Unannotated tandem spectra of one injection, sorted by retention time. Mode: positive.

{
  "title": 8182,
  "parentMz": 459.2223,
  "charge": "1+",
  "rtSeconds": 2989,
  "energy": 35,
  "msms": [[133.0786, 49], [135.0088, 141], [175.1561, 269], [193.1082, 362], [211.0096, 999], [423.0810, 214], [441.0005, 267]]
}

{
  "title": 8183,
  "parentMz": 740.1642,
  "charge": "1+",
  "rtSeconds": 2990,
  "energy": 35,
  "msms": [[271.0737, 999], [272.1369, 807], [273.1169, 476], [274.0953, 79], [519.1158, 190], [520.3290, 452], [521.1569, 570], [522.1263, 240], [653.1497, 222], [654.1333, 96]]
}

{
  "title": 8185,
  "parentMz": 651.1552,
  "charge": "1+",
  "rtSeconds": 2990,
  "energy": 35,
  "msms": [[271.0597, 999], [272.1127, 570], [519.1553, 440], [520.1362, 529], [565.1703, 45], [566.1180, 52]]
}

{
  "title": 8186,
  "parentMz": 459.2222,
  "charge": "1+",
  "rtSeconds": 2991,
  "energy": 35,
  "msms": [[133.0497, 46], [135.0448, 133], [175.1922, 249], [192.9999, 360], [211.0305, 999], [423.1299, 191], [441.1425, 179]]
}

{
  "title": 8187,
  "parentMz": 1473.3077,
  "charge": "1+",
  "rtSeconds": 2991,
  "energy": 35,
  "msms": [[1238.8562, 999], [1342.0293, 459], [1370.6541, 355], [1411.3607, 247], [1441.5397, 283]]
}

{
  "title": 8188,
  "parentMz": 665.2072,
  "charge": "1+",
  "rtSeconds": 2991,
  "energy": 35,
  "msms": [[271.0755, 999], [433.1304, 629], [503.1249, 111], [519.1180, 103]]
}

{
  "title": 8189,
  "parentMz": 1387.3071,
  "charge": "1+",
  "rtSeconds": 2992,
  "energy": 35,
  "msms": [[661.6207, 999]]
}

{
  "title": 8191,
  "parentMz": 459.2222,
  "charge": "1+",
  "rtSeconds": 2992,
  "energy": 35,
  "msms": [[135.1102, 169], [175.0790, 230], [193.0240, 400], [211.0725, 999], [423.1351, 151], [440.9152, 222]]
}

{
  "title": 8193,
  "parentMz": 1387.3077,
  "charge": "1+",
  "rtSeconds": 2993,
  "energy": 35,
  "msms": [[615.0363, 999], [1053.1385, 807]]
}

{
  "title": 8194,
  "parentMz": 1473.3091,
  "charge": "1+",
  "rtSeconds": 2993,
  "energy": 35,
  "msms": [[761.3046, 618], [1237.6936, 999], [1281.6324, 501], [1455.5466, 731]]
}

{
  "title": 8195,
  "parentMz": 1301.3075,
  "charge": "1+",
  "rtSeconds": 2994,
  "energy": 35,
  "msms": [[1103.4008, 999], [1138.2788, 777], [1282.9546, 714]]
}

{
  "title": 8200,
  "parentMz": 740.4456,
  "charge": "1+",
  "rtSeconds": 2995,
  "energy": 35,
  "msms": [[271.0533, 815], [272.0918, 999], [273.1350, 504], [274.1646, 250], [519.2523, 175], [520.1215, 347], [521.0900, 411], [522.2092, 869], [654.0020, 340], [704.9852, 795]]
}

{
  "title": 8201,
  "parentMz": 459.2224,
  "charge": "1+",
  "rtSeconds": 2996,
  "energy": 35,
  "msms": [[174.9686, 192], [176.0544, 256], [193.1315, 264], [194.1779, 328], [211.0126, 640], [212.1100, 999], [281.0312, 255], [292.8912, 182], [424.0533, 272], [441.8932, 502]]
}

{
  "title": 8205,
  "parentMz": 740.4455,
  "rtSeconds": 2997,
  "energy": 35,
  "msms": [[235.1143, 213], [271.1686, 748], [272.1051, 758], [273.0441, 424], [274.1396, 227], [520.1690, 229], [521.0961, 308], [522.1616, 609], [654.2371, 195], [705.2466, 999]]
}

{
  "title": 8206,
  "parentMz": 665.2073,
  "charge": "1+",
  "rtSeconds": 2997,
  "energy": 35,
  "msms": [[271.0692, 999], [272.1654, 861], [433.0544, 504], [434.0819, 871], [503.1537, 48], [504.2065, 138]]
}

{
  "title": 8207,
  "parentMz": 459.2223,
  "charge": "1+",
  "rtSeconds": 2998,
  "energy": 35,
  "msms": [[136.0571, 188], [176.1899, 356], [193.0823, 318], [194.1168, 348], [211.0796, 884], [212.1674, 999], [293.0067, 289], [424.2057, 405], [442.0725, 521], [443.1244, 151]]
}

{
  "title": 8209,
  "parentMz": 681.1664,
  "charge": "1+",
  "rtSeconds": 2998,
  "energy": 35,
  "msms": [[286.0720, 88], [301.1257, 999], [463.1687, 48], [549.0505, 477], [595.0745, 51]]
}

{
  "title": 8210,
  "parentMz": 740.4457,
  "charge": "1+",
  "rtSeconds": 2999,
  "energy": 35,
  "msms": [[234.9912, 218], [271.1094, 285], [272.0895, 356], [273.0952, 196], [278.9349, 175], [367.0367, 154], [520.1469, 131], [521.2358, 183], [522.1837, 232], [705.1291, 999]]
}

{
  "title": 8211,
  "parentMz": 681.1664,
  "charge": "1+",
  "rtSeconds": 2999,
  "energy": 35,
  "msms": [[286.1135, 94], [301.1080, 999], [302.1091, 117], [463.1541, 40], [549.1338, 483], [550.1324, 98], [595.0296, 65]]
}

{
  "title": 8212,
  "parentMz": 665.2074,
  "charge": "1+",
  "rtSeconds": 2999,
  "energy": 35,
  "msms": [[271.0430, 999], [272.0478, 875], [433.1971, 556], [434.2180, 719], [503.3022, 73], [504.2624, 140], [648.0922, 46]]
}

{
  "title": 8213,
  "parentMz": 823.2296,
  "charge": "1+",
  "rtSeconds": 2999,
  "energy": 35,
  "msms": [[271.0266, 634], [433.0814, 89], [519.1113, 999], [575.1531, 72]]
}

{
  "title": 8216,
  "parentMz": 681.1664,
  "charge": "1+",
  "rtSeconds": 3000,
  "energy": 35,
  "msms": [[286.1066, 89], [301.0848, 999], [302.1581, 74], [463.1429, 42], [549.1222, 514], [550.1124, 59], [594.9977, 65]]
}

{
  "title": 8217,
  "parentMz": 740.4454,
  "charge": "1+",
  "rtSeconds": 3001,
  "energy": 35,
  "msms": [[234.9818, 270], [271.0983, 117], [272.1531, 89], [278.9000, 240], [322.8866, 172], [367.1498, 125], [411.1069, 111], [523.0664, 74], [705.0626, 999], [706.1566, 794]]
}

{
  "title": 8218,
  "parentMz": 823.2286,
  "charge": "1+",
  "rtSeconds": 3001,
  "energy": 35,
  "msms": [[271.0611, 646], [433.1180, 85], [519.0721, 999], [575.1738, 69]]
}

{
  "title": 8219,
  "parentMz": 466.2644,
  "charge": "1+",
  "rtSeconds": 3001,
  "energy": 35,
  "msms": [[258.9993, 179], [263.2794, 74], [294.0244, 101], [294.9813, 999], [304.2167, 101], [313.2076, 76], [317.0980, 569], [330.0427, 74], [448.2792, 413], [449.3055, 138]]
}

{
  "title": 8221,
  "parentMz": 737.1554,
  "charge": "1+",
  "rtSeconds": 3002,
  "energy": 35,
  "msms": [[271.0795, 999], [489.1288, 56], [519.0571, 500], [651.2018, 93]]
}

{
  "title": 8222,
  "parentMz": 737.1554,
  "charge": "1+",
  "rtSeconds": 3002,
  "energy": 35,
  "msms": [[271.0688, 999], [272.0515, 83], [489.1116, 67], [519.0894, 540], [520.1993, 68], [651.0837, 117]]
}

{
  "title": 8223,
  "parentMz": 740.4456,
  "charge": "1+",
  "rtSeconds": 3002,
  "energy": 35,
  "msms": [[234.9569, 270], [271.0901, 63], [278.8681, 200], [322.9364, 194], [367.0340, 154], [410.9331, 128], [454.9180, 95], [704.5137, 150], [705.1279, 999], [706.0770, 751]]
}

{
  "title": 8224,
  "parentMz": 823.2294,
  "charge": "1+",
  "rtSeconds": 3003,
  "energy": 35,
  "msms": [[271.0373, 622], [433.1339, 83], [519.1454, 999], [575.2078, 75]]
}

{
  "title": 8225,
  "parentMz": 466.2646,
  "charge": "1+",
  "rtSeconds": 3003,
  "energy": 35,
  "msms": [[258.2318, 246], [258.9466, 222], [294.3593, 442], [295.0797, 999], [312.9049, 250], [317.1783, 853], [330.1722, 137], [398.2881, 193], [430.8781, 157], [448.1651, 234]]
}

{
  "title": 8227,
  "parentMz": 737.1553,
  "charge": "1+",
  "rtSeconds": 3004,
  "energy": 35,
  "msms": [[271.0544, 999], [489.1703, 56], [519.1393, 467], [651.0933, 86]]
}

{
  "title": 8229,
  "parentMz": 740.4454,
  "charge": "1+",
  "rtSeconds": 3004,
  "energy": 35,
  "msms": [[235.0123, 193], [273.1365, 58], [278.8934, 226], [322.8747, 152], [366.9522, 118], [410.9600, 128], [454.9755, 84], [498.9495, 78], [705.0471, 999], [706.1393, 803]]
}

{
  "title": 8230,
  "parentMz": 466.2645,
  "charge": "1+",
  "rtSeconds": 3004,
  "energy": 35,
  "msms": [[269.2030, 124], [272.1007, 113], [294.1273, 263], [295.0350, 999], [303.8173, 92], [317.1469, 856], [397.3891, 116], [430.8389, 102], [448.1436, 380], [449.1475, 176]]
}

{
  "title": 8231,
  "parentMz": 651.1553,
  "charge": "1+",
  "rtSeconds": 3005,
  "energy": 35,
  "msms": [[271.0237, 973], [272.0948, 799], [273.1878, 572], [433.8212, 59], [435.1239, 102], [519.1377, 184], [520.1190, 363], [521.1884, 999], [567.0428, 79], [609.1807, 57]]
}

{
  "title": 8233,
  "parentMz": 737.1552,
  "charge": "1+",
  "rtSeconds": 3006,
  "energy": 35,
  "msms": [[271.1194, 999], [272.1964, 100], [489.1437, 46], [519.0723, 460], [520.1149, 82], [605.0978, 84], [651.0596, 107]]
}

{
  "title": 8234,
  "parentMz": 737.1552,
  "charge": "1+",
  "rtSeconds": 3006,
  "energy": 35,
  "msms": [[271.0577, 999], [272.0786, 671], [273.1770, 426], [491.1831, 56], [519.1423, 187], [520.3139, 378], [521.2198, 450], [607.1403, 144], [652.3798, 62], [653.2373, 110]]
}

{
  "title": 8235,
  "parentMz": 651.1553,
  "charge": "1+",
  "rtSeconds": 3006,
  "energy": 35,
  "msms": [[271.0600, 999], [272.1662, 714], [273.1558, 578], [435.1246, 56], [477.0289, 89], [519.1645, 171], [520.2181, 360], [521.1934, 916], [567.2029, 77], [635.1932, 55]]
}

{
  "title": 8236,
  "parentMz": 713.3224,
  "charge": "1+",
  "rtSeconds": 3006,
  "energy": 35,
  "msms": [[437.1544, 393], [464.1979, 372], [549.3535, 812], [551.4077, 999], [580.8882, 417], [591.6223, 323], [613.3646, 917], [617.3222, 343], [669.2891, 397], [681.4894, 316]]
}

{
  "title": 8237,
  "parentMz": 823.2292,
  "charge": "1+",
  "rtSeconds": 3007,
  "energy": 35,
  "msms": [[271.0446, 680], [272.0303, 408], [433.0867, 46], [433.9740, 60], [519.1003, 647], [520.2007, 999], [576.2723, 103], [806.1202, 51]]
}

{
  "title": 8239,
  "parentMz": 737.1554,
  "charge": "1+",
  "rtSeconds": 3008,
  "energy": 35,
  "msms": [[271.1006, 999], [272.0995, 643], [273.0989, 376], [519.1321, 166], [520.1599, 290], [521.0934, 406], [606.1508, 118], [607.0982, 200], [652.1120, 62], [653.0814, 108]]
}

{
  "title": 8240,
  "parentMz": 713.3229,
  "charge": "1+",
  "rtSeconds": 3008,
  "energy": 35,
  "msms": [[475.1985, 304], [533.1620, 899], [549.2730, 843], [551.3028, 999], [580.9622, 482], [594.2873, 245], [669.3978, 397], [678.3874, 238], [695.5474, 380], [698.8164, 245]]
}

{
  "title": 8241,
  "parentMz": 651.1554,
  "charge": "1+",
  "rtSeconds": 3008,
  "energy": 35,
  "msms": [[271.0393, 999], [272.0818, 664], [273.2059, 759], [435.2132, 55], [476.6669, 61], [519.1890, 141], [520.7474, 742], [521.3591, 427], [567.1998, 144], [635.1556, 70]]
}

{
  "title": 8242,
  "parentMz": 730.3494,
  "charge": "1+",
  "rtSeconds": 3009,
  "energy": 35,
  "msms": [[271.2347, 180], [433.1050, 210], [507.2670, 200], [565.9765, 310], [567.3147, 239], [686.0300, 999], [697.5706, 198], [712.4832, 510], [713.2578, 347], [720.8133, 258]]
}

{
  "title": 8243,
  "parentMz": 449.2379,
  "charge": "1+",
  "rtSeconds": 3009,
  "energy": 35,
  "msms": [[287.1259, 945], [298.2485, 430], [317.0988, 247], [324.2348, 185], [327.1977, 124], [413.0538, 174], [413.6678, 141], [420.0897, 152], [431.2820, 999], [432.4052, 287]]
}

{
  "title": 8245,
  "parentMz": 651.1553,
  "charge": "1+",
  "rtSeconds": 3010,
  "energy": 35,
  "msms": [[271.0753, 999], [433.0737, 49], [519.1227, 594], [565.0185, 48]]
}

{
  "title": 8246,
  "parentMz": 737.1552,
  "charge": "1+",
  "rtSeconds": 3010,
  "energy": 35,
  "msms": [[271.0457, 999], [272.0600, 688], [273.0932, 460], [519.0536, 137], [520.1532, 224], [521.1115, 420], [605.0794, 77], [606.2536, 146], [607.2291, 450], [653.1357, 96]]
}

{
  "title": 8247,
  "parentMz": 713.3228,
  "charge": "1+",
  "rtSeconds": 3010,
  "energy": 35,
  "msms": [[389.2413, 205], [537.4265, 187], [551.3079, 999], [581.3598, 310], [625.3378, 190], [668.5693, 195], [675.1657, 226], [677.3060, 258], [694.7623, 373], [695.4814, 407]]
}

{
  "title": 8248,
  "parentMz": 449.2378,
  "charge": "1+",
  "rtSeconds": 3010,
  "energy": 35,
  "msms": [[287.1784, 949], [298.1650, 539], [317.0938, 290], [324.1514, 548], [359.1976, 122], [385.4543, 133], [399.1967, 138], [413.3866, 110], [431.2710, 999], [439.6749, 109]]
}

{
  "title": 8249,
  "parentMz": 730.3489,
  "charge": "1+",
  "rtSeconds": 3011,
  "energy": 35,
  "msms": [[321.3546, 608], [404.1273, 593], [453.8292, 942], [566.2179, 609], [568.3076, 999], [598.3046, 828], [624.0804, 678], [643.3085, 615], [712.2994, 610], [713.2146, 842]]
}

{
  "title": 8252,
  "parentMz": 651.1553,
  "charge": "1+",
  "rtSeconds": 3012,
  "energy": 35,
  "msms": [[271.0369, 999], [272.0714, 499], [519.0836, 462], [520.1813, 508], [565.0716, 43], [566.1404, 49]]
}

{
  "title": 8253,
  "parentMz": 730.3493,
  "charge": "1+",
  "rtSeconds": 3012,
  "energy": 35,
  "msms": [[272.9289, 470], [279.1964, 430], [312.3210, 999], [523.1824, 452], [553.0023, 476], [568.5579, 785], [595.2872, 420], [657.2209, 671], [677.2723, 408], [694.2687, 870]]
}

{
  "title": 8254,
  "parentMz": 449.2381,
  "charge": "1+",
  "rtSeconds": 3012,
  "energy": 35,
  "msms": [[248.0909, 85], [287.1904, 934], [298.2602, 999], [299.0334, 132], [317.1318, 145], [324.3524, 469], [387.3550, 136], [424.9651, 95], [431.1636, 825], [439.9621, 105]]
}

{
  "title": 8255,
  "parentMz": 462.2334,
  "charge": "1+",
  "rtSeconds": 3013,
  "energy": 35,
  "msms": [[151.0756, 274], [217.0528, 184], [247.0307, 248], [265.1133, 999], [283.0876, 670], [294.7905, 218], [312.8056, 179], [315.2000, 174], [409.1506, 208], [444.1400, 256]]
}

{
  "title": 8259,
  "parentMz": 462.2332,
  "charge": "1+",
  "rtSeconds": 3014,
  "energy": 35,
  "msms": [[151.0815, 402], [175.0570, 180], [216.9913, 196], [246.9691, 232], [265.1057, 976], [283.0642, 999], [295.0529, 267], [312.8879, 307], [426.7197, 217], [444.4798, 450]]
}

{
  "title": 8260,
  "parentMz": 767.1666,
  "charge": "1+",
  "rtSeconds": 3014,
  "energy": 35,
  "msms": [[258.0642, 62], [301.0834, 999], [463.1311, 68], [505.2626, 51], [519.1609, 67], [549.1880, 628], [681.0903, 273], [723.0374, 52], [749.2256, 50]]
}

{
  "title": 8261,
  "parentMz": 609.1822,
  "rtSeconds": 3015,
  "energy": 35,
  "msms": [[315.1249, 999], [477.0234, 360]]
}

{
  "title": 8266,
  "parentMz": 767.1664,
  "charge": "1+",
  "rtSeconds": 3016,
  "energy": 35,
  "msms": [[258.1217, 50], [301.0843, 999], [463.1192, 55], [505.0917, 59], [519.1921, 61], [549.1259, 579], [681.1075, 237], [723.1005, 41], [749.0402, 64]]
}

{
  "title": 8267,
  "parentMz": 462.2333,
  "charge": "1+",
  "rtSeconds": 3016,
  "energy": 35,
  "msms": [[132.9984, 107], [151.1040, 183], [175.0986, 299], [246.9158, 140], [265.0373, 999], [283.1193, 878], [294.9423, 177], [315.2172, 113], [426.9095, 112], [444.4143, 410]]
}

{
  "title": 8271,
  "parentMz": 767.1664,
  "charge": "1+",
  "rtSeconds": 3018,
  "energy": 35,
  "msms": [[258.0980, 46], [301.0533, 999], [463.0771, 72], [505.2139, 54], [519.1101, 53], [549.0461, 616], [681.1271, 240], [723.1290, 57], [748.9906, 54]]
}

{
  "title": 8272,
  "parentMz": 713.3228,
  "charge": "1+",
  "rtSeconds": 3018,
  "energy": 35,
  "msms": [[345.8856, 236], [448.4322, 213], [496.8430, 285], [534.6368, 249], [550.1185, 530], [552.1740, 713], [642.9406, 269], [647.8073, 402], [670.4880, 246], [696.3577, 999]]
}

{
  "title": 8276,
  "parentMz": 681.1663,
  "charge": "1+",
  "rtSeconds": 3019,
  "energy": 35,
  "msms": [[286.0467, 96], [301.0911, 999], [463.0668, 47], [549.1265, 477], [595.1479, 64]]
}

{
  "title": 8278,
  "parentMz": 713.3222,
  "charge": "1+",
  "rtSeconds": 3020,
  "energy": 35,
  "msms": [[388.3331, 377], [466.3423, 773], [520.2289, 537], [534.5352, 522], [623.4885, 889], [647.7191, 441], [651.2968, 385], [655.1392, 971], [695.6575, 999], [696.5455, 653]]
}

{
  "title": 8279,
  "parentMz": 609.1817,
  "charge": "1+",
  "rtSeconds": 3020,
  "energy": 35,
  "msms": [[315.1930, 742], [316.1469, 999], [447.9872, 59], [477.0905, 95], [478.1607, 499]]
}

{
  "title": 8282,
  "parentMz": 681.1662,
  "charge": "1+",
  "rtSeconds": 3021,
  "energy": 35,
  "msms": [[286.0450, 93], [301.0681, 999], [463.1071, 47], [549.1102, 498], [595.1024, 57]]
}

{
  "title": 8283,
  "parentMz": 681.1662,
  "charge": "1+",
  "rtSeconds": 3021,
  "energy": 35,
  "msms": [[286.0714, 97], [301.0620, 999], [302.1049, 193], [463.1285, 50], [549.1157, 521], [550.1329, 149], [595.0995, 65]]
}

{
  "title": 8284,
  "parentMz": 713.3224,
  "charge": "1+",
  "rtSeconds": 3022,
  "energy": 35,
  "msms": [[430.2653, 265], [552.2928, 276], [580.2706, 274], [624.4003, 495], [670.0827, 217], [678.4597, 454], [682.0052, 324], [696.1719, 999], [697.2518, 266], [700.3038, 304]]
}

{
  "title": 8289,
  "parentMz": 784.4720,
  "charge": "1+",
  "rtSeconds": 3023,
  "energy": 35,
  "msms": [[235.0433, 176], [278.9188, 248], [322.9362, 179], [366.9681, 178], [411.0635, 106], [455.1602, 102], [543.1016, 88], [631.0018, 93], [748.4628, 144], [749.1179, 999]]
}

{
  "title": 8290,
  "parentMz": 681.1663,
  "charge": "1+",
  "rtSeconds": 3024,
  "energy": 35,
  "msms": [[286.0805, 93], [301.0836, 999], [302.0980, 184], [463.0671, 41], [549.1638, 459], [550.1372, 139], [595.0662, 66]]
}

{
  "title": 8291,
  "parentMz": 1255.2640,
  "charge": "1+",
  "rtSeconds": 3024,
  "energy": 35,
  "msms": [[588.5419, 872], [874.1318, 348], [875.7886, 999], [940.1973, 527], [992.3158, 986], [1059.5950, 375], [1061.5144, 340], [1092.6892, 469], [1210.9375, 338], [1237.0375, 517]]
}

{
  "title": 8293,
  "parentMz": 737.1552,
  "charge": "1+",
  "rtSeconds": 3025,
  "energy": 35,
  "msms": [[271.0614, 999], [519.1246, 174], [605.0700, 978], [651.1171, 51]]
}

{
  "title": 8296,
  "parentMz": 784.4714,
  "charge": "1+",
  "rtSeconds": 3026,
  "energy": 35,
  "msms": [[235.0632, 174], [278.9783, 268], [323.0192, 145], [367.0686, 140], [411.0009, 119], [454.9466, 96], [499.0292, 95], [631.1963, 81], [748.4016, 129], [749.0419, 999]]
}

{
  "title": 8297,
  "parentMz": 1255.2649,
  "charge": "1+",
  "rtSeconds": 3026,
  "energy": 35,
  "msms": [[559.8585, 674], [575.2737, 381], [683.5469, 214], [801.5355, 298], [916.8207, 771], [1123.3768, 380], [1169.1133, 676], [1233.3235, 999]]
}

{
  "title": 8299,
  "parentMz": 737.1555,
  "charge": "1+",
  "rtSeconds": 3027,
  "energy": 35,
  "msms": [[271.1030, 879], [519.1579, 181], [561.0463, 46], [605.1127, 999], [651.1729, 54]]
}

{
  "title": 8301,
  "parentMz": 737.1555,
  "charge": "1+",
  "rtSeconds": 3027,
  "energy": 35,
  "msms": [[271.0752, 799], [272.1255, 156], [519.1266, 150], [520.2158, 45], [561.1076, 42], [605.1234, 999], [606.1235, 316], [651.0437, 52]]
}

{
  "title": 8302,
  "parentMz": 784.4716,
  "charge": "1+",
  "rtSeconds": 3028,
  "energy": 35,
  "msms": [[235.0815, 172], [278.9052, 215], [322.8844, 170], [366.9982, 207], [410.9576, 117], [454.9819, 62], [498.9838, 70], [630.9580, 81], [748.3793, 92], [749.1629, 999]]
}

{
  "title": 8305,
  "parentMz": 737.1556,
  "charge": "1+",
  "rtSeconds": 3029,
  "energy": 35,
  "msms": [[271.0909, 779], [519.1357, 147], [561.1006, 48], [605.0607, 999], [651.1067, 49]]
}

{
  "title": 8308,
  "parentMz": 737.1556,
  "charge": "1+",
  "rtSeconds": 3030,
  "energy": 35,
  "msms": [[271.0776, 659], [272.1075, 87], [519.1323, 118], [561.1324, 41], [605.1619, 999], [606.0955, 195], [651.1033, 56]]
}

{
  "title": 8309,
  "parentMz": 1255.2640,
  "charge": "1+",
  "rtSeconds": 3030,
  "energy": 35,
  "msms": [[574.1764, 495], [575.3398, 938], [910.5372, 771], [927.8600, 280], [1078.4746, 372], [1123.2825, 399], [1169.3245, 375], [1211.1708, 999]]
}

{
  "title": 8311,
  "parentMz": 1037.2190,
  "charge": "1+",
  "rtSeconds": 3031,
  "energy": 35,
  "msms": [[329.1919, 597], [648.3672, 585], [728.3662, 770], [818.3766, 733], [839.1615, 426], [905.4429, 564], [909.6387, 585], [994.8864, 735], [1006.1587, 427], [1020.5686, 999]]
}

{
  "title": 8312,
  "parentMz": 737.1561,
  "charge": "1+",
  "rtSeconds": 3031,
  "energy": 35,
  "msms": [[271.0990, 657], [272.0846, 85], [519.1097, 121], [561.1526, 54], [605.1273, 999], [606.1089, 256], [651.0521, 50]]
}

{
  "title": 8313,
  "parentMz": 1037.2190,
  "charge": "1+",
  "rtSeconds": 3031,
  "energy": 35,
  "msms": [[430.8356, 325], [521.3899, 883], [607.7137, 324], [639.4457, 278], [731.2212, 320], [751.2653, 307], [994.5583, 999], [995.4244, 867], [1020.0303, 782], [1021.4540, 627]]
}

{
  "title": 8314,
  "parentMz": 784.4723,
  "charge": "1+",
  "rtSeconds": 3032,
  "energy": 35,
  "msms": [[234.9995, 124], [278.9372, 138], [280.0060, 89], [322.8672, 83], [324.0612, 123], [366.9101, 123], [368.0635, 123], [588.0009, 71], [749.0684, 149], [750.1557, 999]]
}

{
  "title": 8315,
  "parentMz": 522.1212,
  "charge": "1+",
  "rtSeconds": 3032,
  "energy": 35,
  "msms": [[271.0743, 503], [272.1264, 999], [273.0883, 588], [274.0497, 607], [434.0240, 106], [435.2972, 146], [436.2050, 343], [478.1776, 92], [504.1199, 69]]
}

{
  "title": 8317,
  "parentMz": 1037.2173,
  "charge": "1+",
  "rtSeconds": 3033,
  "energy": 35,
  "msms": [[365.2288, 127], [475.3760, 166], [495.5219, 112], [521.2008, 999], [573.3373, 139], [863.0919, 184], [906.9612, 253], [920.2405, 148], [938.4625, 397], [967.8425, 140]]
}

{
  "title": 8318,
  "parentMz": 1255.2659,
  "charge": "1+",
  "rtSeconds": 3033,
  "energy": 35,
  "msms": [[856.7526, 769], [1212.2344, 287], [1237.6381, 999]]
}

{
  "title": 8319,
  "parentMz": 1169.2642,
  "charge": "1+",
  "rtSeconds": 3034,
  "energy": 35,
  "msms": [[1135.5074, 999]]
}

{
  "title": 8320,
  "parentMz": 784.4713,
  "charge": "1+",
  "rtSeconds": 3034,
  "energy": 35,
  "msms": [[234.9535, 88], [236.0237, 79], [278.9043, 145], [322.8778, 126], [366.9831, 83], [368.0110, 69], [411.9170, 75], [632.1349, 91], [748.9677, 151], [750.0399, 999]]
}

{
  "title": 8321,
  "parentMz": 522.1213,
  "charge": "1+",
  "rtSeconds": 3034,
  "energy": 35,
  "msms": [[271.0441, 507], [272.0421, 999], [273.1616, 682], [274.1000, 562], [434.0699, 93], [435.1027, 102], [436.1634, 399], [478.2020, 68], [504.0124, 67]]
}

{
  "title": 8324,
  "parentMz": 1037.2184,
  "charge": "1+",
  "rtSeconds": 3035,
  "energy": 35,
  "msms": [[425.2363, 307], [429.1768, 746], [664.6096, 391], [693.8931, 366], [713.4363, 594], [860.3593, 507], [876.4276, 871], [877.5226, 361], [906.6958, 933], [1021.3339, 999]]
}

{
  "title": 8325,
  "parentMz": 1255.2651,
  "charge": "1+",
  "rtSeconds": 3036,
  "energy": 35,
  "msms": [[575.1027, 717], [1112.8135, 999], [1212.3176, 598]]
}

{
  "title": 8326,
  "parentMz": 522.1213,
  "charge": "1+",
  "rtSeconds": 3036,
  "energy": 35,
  "msms": [[271.0872, 662], [272.0598, 999], [273.0978, 809], [274.1229, 489], [434.0709, 105], [435.0460, 215], [436.1122, 313], [477.3431, 48], [478.1488, 52], [504.2044, 54]]
}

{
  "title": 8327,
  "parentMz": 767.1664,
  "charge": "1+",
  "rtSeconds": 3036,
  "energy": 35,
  "msms": [[258.1179, 89], [301.1393, 999], [302.0784, 799], [464.1445, 66], [520.2731, 77], [549.1319, 325], [550.1157, 726], [681.1225, 65], [682.1495, 298], [750.0275, 82]]
}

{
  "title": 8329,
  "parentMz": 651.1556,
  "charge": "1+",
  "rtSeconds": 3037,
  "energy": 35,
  "msms": [[271.0825, 999], [433.0930, 48], [519.0911, 584], [565.0851, 42]]
}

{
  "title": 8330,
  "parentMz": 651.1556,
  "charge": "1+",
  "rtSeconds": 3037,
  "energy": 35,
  "msms": [[271.1230, 999], [272.1100, 504], [519.1234, 439], [520.1111, 533], [566.0599, 56]]
}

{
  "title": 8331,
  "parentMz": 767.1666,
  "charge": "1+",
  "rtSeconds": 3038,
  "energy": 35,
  "msms": [[258.0814, 77], [301.1337, 999], [302.1456, 648], [464.0607, 57], [520.2171, 53], [549.1355, 396], [550.1052, 661], [681.0362, 73], [682.0866, 252], [750.1962, 68]]
}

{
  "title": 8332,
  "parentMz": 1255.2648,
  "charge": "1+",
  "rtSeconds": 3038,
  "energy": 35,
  "msms": [[576.1719, 247], [1093.5430, 999], [1123.8539, 341], [1212.6552, 429]]
}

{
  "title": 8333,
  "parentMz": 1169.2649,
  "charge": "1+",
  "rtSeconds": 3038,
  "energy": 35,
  "msms": [[952.6385, 699], [1006.4780, 413], [1066.6710, 723], [1125.2119, 508], [1156.0847, 999]]
}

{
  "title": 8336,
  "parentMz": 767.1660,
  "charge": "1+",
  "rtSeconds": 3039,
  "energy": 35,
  "msms": [[258.1096, 50], [301.0879, 999], [463.1816, 65], [519.1315, 67], [549.0722, 549], [681.1802, 200], [723.0095, 44], [749.1887, 48]]
}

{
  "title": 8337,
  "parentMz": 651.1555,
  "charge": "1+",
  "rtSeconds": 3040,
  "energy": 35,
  "msms": [[271.1499, 999], [272.0849, 537], [434.0565, 51], [519.1088, 374], [520.1082, 604], [566.2422, 58]]
}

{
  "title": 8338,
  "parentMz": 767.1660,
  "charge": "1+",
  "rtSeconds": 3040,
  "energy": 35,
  "msms": [[258.0724, 89], [301.1451, 999], [302.1535, 637], [520.1973, 72], [549.1529, 421], [550.1010, 576], [681.1320, 82], [682.0894, 235], [724.1749, 61], [750.0627, 70]]
}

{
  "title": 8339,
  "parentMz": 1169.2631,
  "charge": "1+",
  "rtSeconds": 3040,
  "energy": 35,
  "msms": [[679.2764, 226], [751.0681, 145], [782.8808, 368], [830.7379, 246], [962.7185, 142], [980.5961, 999], [993.0767, 195], [993.7844, 141], [1111.8127, 467], [1150.4429, 142]]
}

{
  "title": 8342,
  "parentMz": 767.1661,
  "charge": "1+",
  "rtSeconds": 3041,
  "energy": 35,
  "msms": [[258.0052, 50], [301.0889, 999], [463.2090, 56], [505.0909, 40], [519.1322, 56], [549.1660, 624], [681.1893, 194], [749.0358, 56]]
}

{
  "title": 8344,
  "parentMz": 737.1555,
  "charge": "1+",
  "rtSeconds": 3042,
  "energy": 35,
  "msms": [[271.0714, 731], [272.0683, 528], [273.0811, 205], [519.2222, 78], [520.1031, 164], [521.1897, 135], [605.3295, 451], [606.2618, 999], [607.2587, 985], [653.0897, 79]]
}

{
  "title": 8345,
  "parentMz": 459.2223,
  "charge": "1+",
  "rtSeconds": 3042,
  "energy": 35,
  "msms": [[175.1786, 345], [211.0855, 310], [304.7453, 405], [370.7856, 830], [415.1996, 348], [426.8505, 314], [441.1920, 999], [443.8210, 354], [444.5371, 301], [450.9505, 428]]
}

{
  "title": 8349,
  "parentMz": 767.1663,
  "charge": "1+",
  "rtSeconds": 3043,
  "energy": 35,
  "msms": [[258.1142, 43], [301.1039, 999], [463.1436, 62], [519.1263, 50], [549.1061, 607], [635.0904, 45], [681.2402, 156], [749.0142, 53]]
}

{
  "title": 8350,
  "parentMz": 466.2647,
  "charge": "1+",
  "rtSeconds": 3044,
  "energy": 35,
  "msms": [[240.7479, 92], [286.8622, 118], [294.9929, 999], [316.9008, 253], [334.0342, 150], [384.3798, 106], [406.4986, 78], [431.1833, 151], [448.2322, 964], [449.2169, 253]]
}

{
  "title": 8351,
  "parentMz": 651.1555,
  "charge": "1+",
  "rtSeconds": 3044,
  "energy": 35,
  "msms": [[271.0581, 939], [272.0829, 788], [273.1045, 696], [434.1599, 44], [435.1974, 46], [477.1347, 47], [519.1843, 161], [520.2216, 326], [521.1643, 999], [567.0853, 116]]
}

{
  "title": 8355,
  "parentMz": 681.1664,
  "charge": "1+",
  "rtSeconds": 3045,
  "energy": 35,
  "msms": [[286.1674, 92], [301.0895, 999], [463.1816, 41], [549.1309, 518], [595.1945, 58]]
}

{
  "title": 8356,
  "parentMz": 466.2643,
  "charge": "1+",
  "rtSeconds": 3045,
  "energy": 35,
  "msms": [[137.0680, 244], [258.7674, 255], [290.2042, 52], [294.9667, 999], [304.1932, 117], [316.9305, 530], [389.0858, 79], [430.7147, 90], [448.1996, 549], [448.8758, 728]]
}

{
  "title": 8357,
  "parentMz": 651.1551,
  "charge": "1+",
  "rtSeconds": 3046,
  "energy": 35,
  "msms": [[271.0925, 970], [272.0157, 768], [273.0714, 676], [435.1826, 66], [519.1005, 122], [520.0914, 292], [521.1254, 999], [567.1854, 99], [635.1056, 44]]
}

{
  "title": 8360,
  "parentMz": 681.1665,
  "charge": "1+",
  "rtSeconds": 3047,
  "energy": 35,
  "msms": [[286.0899, 91], [301.0842, 999], [463.1672, 45], [549.0671, 480], [595.2012, 51]]
}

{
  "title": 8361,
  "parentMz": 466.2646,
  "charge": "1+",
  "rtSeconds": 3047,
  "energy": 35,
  "msms": [[258.8419, 306], [272.1177, 107], [277.0522, 66], [295.1048, 816], [316.6981, 347], [413.1035, 73], [430.2921, 65], [436.6873, 79], [438.2905, 76], [448.5378, 999]]
}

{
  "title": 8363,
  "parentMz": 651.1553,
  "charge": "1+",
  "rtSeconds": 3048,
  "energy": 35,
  "msms": [[271.0457, 999], [272.0738, 753], [273.1212, 549], [435.0962, 65], [519.1631, 190], [520.2670, 343], [521.1217, 912], [567.1523, 112]]
}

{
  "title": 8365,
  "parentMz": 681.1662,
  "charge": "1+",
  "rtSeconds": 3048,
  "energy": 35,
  "msms": [[286.1523, 92], [301.1063, 999], [463.1144, 49], [549.1161, 499], [595.1091, 60]]
}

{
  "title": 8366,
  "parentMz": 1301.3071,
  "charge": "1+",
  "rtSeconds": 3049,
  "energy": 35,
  "msms": [[539.0655, 879], [1030.2993, 999]]
}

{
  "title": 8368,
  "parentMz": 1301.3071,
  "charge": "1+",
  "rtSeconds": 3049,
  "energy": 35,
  "msms": [[419.2920, 407], [1140.2659, 300], [1248.4586, 679], [1257.1213, 269], [1283.5107, 999], [1284.6278, 415]]
}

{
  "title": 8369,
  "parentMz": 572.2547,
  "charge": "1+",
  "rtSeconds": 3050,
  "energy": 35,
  "msms": [[231.0973, 585], [249.0655, 443], [303.0005, 254], [342.9684, 290], [361.0859, 445], [389.1068, 603], [406.2661, 311], [406.9839, 999], [424.2313, 238], [424.8641, 799]]
}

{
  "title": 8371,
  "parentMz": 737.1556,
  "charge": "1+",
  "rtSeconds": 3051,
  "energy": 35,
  "msms": [[271.0367, 944], [519.0690, 355], [561.1331, 57], [605.0749, 999], [651.1064, 64]]
}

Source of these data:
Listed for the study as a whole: Petroselinum crispum, blank sample
Acquired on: LTQ-FT (Thermo Fisher Scientific)
Run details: treatment: greenhouse grown, 34S labeled; cultivar: Paramount; organism: Petroselinum crispum
Project: LC-MS analysis of parsley
